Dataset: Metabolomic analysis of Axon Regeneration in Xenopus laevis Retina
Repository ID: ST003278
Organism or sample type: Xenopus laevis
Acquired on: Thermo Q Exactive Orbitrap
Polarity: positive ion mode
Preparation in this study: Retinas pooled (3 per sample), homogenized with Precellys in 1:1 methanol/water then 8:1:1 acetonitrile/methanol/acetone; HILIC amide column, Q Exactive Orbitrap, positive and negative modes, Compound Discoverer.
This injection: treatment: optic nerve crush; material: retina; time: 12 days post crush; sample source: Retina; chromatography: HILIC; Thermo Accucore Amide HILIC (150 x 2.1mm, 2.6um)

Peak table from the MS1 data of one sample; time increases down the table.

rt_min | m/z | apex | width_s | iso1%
14.63 | 270.3151 | 2.1e5 | 3 | -
14.63 | 392.2131 | 2.1e5 | 4 | -
14.63 | 482.4045 | 2.0e5 | 4 | -
14.63 | 228.2684 | 2.0e5 | 3 | -
14.63 | 366.2845 | 2.0e5 | 4 | -
14.63 | 148.1331 | 2.0e5 | 8 | -
14.63 | 172.1331 | 2.0e5 | 3 | -
14.63 | 239.1486 | 2.0e5 | 4 | -
14.63 | 169.1334 | 1.9e5 | 5 | -
14.63 | 143.1178 | 1.9e5 | 7 | -
14.63 | 773.4441 | 1.9e5 | 4 | -
14.63 | 158.1175 | 1.9e5 | 7 | -
14.63 | 242.2840 | 1.9e5 | 3 | -
14.63 | 441.1760 | 1.9e5 | 4 | -
14.63 | 117.1025 | 1.9e5 | 5 | -
14.63 | 122.0733 | 1.9e5 | 7 | -
14.63 | 339.1199 | 1.9e5 | 3 | -
14.63 | 366.1977 | 1.8e5 | 5 | -
14.63 | 299.1828 | 1.8e5 | 5 | -
14.63 | 114.1046 | 1.8e5 | 3 | -
14.63 | 294.9388 | 1.8e5 | 5 | -
14.63 | 507.3289 | 1.8e5 | 3 | -
14.63 | 208.1331 | 1.8e5 | 7 | -
14.63 | 165.1385 | 1.8e5 | 5 | -
14.63 | 115.1232 | 1.8e5 | 4 | -
14.63 | 128.1435 | 1.8e5 | 3 | -
14.63 | 266.1959 | 1.7e5 | 4 | -
14.63 | 90.9771 | 1.7e5 | 10 | -
14.63 | 124.0758 | 1.7e5 | 7 | -
14.63 | 322.2947 | 1.7e5 | 6 | -
14.63 | 140.0681 | 1.7e5 | 7 | -
14.63 | 428.3367 | 1.7e5 | 4 | -
14.63 | 355.2814 | 1.7e5 | 3 | -
14.63 | 339.1292 | 1.7e5 | 3 | -
14.63 | 158.9639 | 1.7e5 | 7 | -
14.63 | 525.2876 | 1.7e5 | 4 | -
14.63 | 233.2010 | 1.7e5 | 4 | -
14.63 | 197.1647 | 1.7e5 | 6 | -
14.63 | 151.1229 | 1.6e5 | 3 | -
14.63 | 564.3583 | 1.6e5 | 4 | -
